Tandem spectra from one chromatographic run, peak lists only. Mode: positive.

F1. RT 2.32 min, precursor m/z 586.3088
(70.0665 11);(86.0972 18);(136.0774 11);(199.1061 23);(199.1818 7);(227.1013 38);(227.1764 7);(228.1055 6);(245.0767 20);(263.0876 7);(342.1291 7);(344.1788 6);(360.1400 100);(361.1429 22)

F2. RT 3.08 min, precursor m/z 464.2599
(86.0969 30);(128.1066 100);(164.1067 11);(173.1269 12);(189.1218 24);(199.1819 14);(207.1113 16);(212.1282 16);(227.1742 10);(230.1416 24);(241.1908 43);(269.1862 13);(344.2192 9);(380.2191 11)

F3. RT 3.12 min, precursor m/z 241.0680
(98.9758 100);(99.9816 3);(102.9672 3);(114.0542 2);(116.9865 12);(140.0032 6);(158.9975 15);(167.9855 2);(179.0673 2);(181.9760 2);(192.0745 2);(195.0865 2);(215.0737 2);(234.0925 2)

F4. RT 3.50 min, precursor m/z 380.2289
(120.0800 8);(136.0613 100);(137.0456 24);(137.0629 10);(151.1248 6);(152.0562 31);(153.0623 7);(158.9954 5);(211.0644 16);(229.0746 14);(348.2010 8);(349.2058 7);(362.1834 6);(380.2309 22)

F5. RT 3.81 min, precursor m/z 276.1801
(95.0862 6);(98.9754 10);(132.9562 7);(136.0616 100);(155.9960 7);(157.0635 6);(167.0389 7);(175.0633 12);(184.0776 7);(192.1738 8);(240.1933 10);(258.1421 7);(258.2064 26);(276.1810 22)

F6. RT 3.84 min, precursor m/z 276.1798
(82.0676 12);(98.9764 15);(116.9865 9);(132.9567 7);(132.9751 7);(135.9615 8);(136.0623 100);(137.0653 17);(180.1783 13);(184.1662 10);(205.1043 7);(232.1584 13);(258.2012 11);(276.1805 34)

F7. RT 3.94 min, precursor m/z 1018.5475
(298.1410 20);(316.1502 27);(326.1705 55);(397.2440 18);(411.2216 15);(425.2384 38);(426.2421 14);(590.3188 81);(591.3228 25);(641.3141 18);(736.3897 17);(754.3966 24);(853.4681 25);(1018.5446 100)

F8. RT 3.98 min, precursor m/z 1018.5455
(213.0875 18);(316.1532 18);(326.1711 45);(411.2248 10);(425.2373 20);(426.2445 11);(590.3159 43);(591.3259 15);(641.3167 23);(726.4098 12);(754.4016 22);(835.4507 16);(853.4616 23);(1018.5436 100)

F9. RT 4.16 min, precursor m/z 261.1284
(98.9756 100);(99.9772 6);(115.0147 5);(116.9862 12);(134.9942 5);(146.0593 13);(150.0568 5);(158.9980 25);(175.0629 22);(189.0797 5);(193.0655 6);(202.0873 6);(214.2156 8);(254.0811 5)

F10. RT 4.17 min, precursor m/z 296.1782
(135.1183 4);(136.0614 100);(136.9299 4);(137.0657 7);(150.1012 4);(159.0675 11);(184.0735 4);(203.0797 4);(210.0898 12);(210.1503 4);(216.1223 4);(236.1655 5);(248.1635 6);(280.1889 4)

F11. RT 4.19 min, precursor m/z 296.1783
(119.0347 4);(124.0751 5);(131.0854 5);(136.0613 100);(136.9308 4);(137.0652 12);(151.1144 4);(159.0676 17);(160.0728 5);(172.0747 4);(196.1322 6);(210.0911 4);(253.1266 4);(266.1741 8)

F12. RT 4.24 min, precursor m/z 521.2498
(152.0741 3);(158.0871 2);(175.0642 3);(184.0996 2);(186.0794 2);(200.0921 4);(228.0857 4);(241.0756 3);(246.0961 10);(247.0914 2);(248.1086 3);(276.1590 100);(277.1633 13);(278.1653 5)

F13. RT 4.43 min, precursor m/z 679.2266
(334.1033 3);(350.0988 57);(351.1022 14);(352.1149 100);(353.1185 14);(354.1204 2)

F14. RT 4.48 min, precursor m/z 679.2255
(348.0838 2);(350.0988 90);(351.1016 20);(352.1146 100);(353.1187 19);(354.1229 3)

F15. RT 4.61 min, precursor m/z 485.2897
(158.0801 13);(199.1469 10);(209.1325 15);(211.1478 8);(213.1636 13);(227.1443 9);(227.1778 10);(319.2413 21);(337.2520 64);(338.2557 17);(412.2838 100);(413.2863 33);(430.2967 18);(470.2880 11)

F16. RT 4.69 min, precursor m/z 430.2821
(136.0605 9);(154.1217 19);(155.1063 6);(166.1234 16);(168.1376 6);(172.1350 8);(184.1320 19);(186.1492 14);(211.1510 6);(240.1615 12);(258.1691 100);(259.1718 20);(428.3161 8);(430.2805 45)

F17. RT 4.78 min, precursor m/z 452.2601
(85.0653 8);(92.0505 8);(120.0819 12);(149.0168 8);(152.0532 7);(224.0351 9);(246.0780 9);(267.1574 7);(268.1614 8);(274.1438 8);(386.2312 17);(422.2191 8);(422.2554 15);(452.2609 100)

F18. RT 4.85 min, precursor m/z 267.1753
(71.0511 5);(119.0349 8);(119.9735 5);(121.0994 6);(123.0789 7);(136.0623 100);(137.0620 13);(145.1095 19);(152.1434 6);(157.1127 8);(166.1152 9);(172.1197 10);(181.1219 8);(209.0765 6)

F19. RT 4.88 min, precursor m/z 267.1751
(96.0820 6);(119.0171 4);(119.0356 5);(120.0787 5);(123.0799 8);(136.0610 100);(137.0634 4);(140.1446 4);(144.1042 8);(145.1125 7);(162.1370 4);(166.1142 5);(226.1816 4);(258.1710 4)

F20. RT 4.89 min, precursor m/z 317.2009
(119.0331 6);(136.0610 100);(137.0663 13);(147.1195 5);(152.0567 18);(164.0290 4);(169.0737 4);(185.1216 5);(224.1637 6);(262.1803 9);(273.1757 5);(275.1935 4);(280.1890 8);(298.1953 7)

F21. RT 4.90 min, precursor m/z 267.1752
(80.0564 2);(91.0573 3);(105.0679 3);(109.0996 2);(123.0811 10);(136.0614 100);(137.0664 7);(144.1049 5);(152.1401 3);(157.1080 3);(177.1000 3);(191.0591 2);(195.0973 2);(258.1720 3)

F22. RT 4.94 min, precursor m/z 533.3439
(132.0699 4);(136.0617 4);(222.1473 4);(226.1786 21);(235.1650 4);(258.1702 7);(286.1653 5);(290.1747 10);(308.0853 4);(310.1060 4);(356.1881 4);(398.2896 100);(399.2935 27);(400.2964 5)

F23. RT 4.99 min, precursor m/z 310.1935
(81.0713 5);(91.0560 3);(136.0608 100);(157.1186 3);(184.0724 5);(196.1319 3);(208.1255 3);(210.1484 5);(226.1798 4);(268.0950 6);(294.2030 6);(302.1940 4);(308.0866 9);(308.2581 7)

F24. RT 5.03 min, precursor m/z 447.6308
(136.0610 17);(152.0558 7);(268.0964 79);(269.0996 15);(280.0636 27);(298.0740 16);(299.0787 6);(305.0809 100);(306.0851 10);(314.0863 64);(315.0895 6);(316.0834 10);(324.0544 5);(342.0646 7)

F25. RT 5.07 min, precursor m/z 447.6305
(136.0613 52);(152.0566 48);(241.2358 7);(268.0958 100);(269.1004 11);(270.1042 6);(280.0623 28);(298.0739 21);(304.0990 12);(305.0794 81);(306.0832 9);(314.0855 54);(316.0834 6);(324.0550 13)

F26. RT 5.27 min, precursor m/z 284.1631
(158.0602 100);(159.0672 94);(160.0743 18);(162.0552 16);(172.0755 63);(174.0546 19);(175.0623 54);(184.0740 44);(196.0740 21);(198.0903 51);(202.0858 16);(212.1076 21);(268.0960 91);(284.1651 55)

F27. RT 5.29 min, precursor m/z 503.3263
(242.1528 2);(244.1686 100);(245.1723 18);(260.1636 83);(261.1667 14)

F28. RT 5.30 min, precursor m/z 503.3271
(242.1541 3);(244.1688 100);(245.1725 19);(260.1638 82);(261.1671 14)

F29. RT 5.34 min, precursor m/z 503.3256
(242.1520 3);(244.1684 100);(245.1716 17);(260.1632 84);(261.1670 15)

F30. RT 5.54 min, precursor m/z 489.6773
(268.0962 24);(269.0997 4);(280.0640 4);(305.0807 15);(314.0857 11);(319.0959 33);(320.0996 3);(328.1010 28);(333.1114 100);(334.1136 11);(342.1165 58);(343.1190 4);(370.0961 4);(489.6766 12)

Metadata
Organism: Pseudomonas aeruginosa
Mass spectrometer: impact
Porcine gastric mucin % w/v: 0.5
Medium: Soothill artificial sputum medium
Strain: PAO1
Setting: static 24-well plate, 37 C
Time: 72 h
Dataset: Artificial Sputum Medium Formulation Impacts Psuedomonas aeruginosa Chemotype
